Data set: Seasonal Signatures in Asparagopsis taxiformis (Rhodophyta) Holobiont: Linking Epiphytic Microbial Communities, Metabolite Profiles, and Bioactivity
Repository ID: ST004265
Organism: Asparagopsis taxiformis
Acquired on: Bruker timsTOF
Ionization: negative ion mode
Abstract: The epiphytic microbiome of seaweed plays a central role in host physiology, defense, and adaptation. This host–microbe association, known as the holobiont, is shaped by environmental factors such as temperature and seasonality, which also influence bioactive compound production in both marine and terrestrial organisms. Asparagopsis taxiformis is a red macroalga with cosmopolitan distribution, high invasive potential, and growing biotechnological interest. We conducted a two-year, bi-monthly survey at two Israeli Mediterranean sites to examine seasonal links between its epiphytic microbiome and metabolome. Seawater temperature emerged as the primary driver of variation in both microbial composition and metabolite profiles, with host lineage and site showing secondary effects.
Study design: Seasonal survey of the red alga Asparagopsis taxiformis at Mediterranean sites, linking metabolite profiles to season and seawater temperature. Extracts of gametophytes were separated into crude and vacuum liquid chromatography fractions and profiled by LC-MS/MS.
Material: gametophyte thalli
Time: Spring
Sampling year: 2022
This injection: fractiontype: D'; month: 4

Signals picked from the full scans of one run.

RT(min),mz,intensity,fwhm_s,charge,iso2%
8.22,486.969,1.9e3,11,-,-
8.23,269.285,6.4e3,5,-,-
8.23,284.742,5.7e3,7,-,-
8.23,288.738,5.2e3,7,-,-
8.23,335.221,4.7e3,9,-,-
8.23,678.621,2.8e3,7,-,-
8.23,676.623,2.5e3,5,-,-
8.23,334.911,1.4e3,5,-,-
8.23,748.970,1.2e3,5,-,-
8.26,639.024,6.7e3,16,1,-
8.26,662.653,6.6e3,9,-,-
8.26,293.211,4.9e3,9,-,-
8.26,583.512,4.8e3,9,-,-
8.26,321.205,3.9e3,9,-,-
8.26,603.047,3.9e3,16,-,-
8.26,644.660,3.8e3,9,-,-
8.26,311.259,3.7e3,7,-,-
8.26,236.756,3.6e3,9,-,-
8.26,642.661,3.6e3,7,-,-
8.26,242.750,3.5e3,9,-,-
8.26,559.422,2.9e3,7,-,-
8.26,768.559,2.7e3,5,-,-
8.26,430.231,2.4e3,6,-,-
8.26,375.213,2.1e3,6,-,-
8.26,364.286,2.0e3,6,-,-
8.26,640.660,1.9e3,6,-,-
8.26,649.053,1.9e3,10,-,-
8.26,684.972,1.9e3,12,-,-
8.26,682.974,1.9e3,10,-,-
8.26,784.946,1.3e3,7,-,-
8.29,326.906,2.9e3,7,-,-
8.29,172.958,1.2e3,13,-,-
8.32,573.265,3.7e3,10,-,-
8.32,144.965,1.9e3,64,-,-
8.32,345.283,1.7e3,35,-,-
8.34,571.267,3.8e3,10,-,-
8.34,405.287,1.4e3,14,-,-
8.37,469.225,5.2e3,7,-,-
8.37,433.332,3.4e3,7,-,-
8.37,443.142,2.4e3,58,-,-
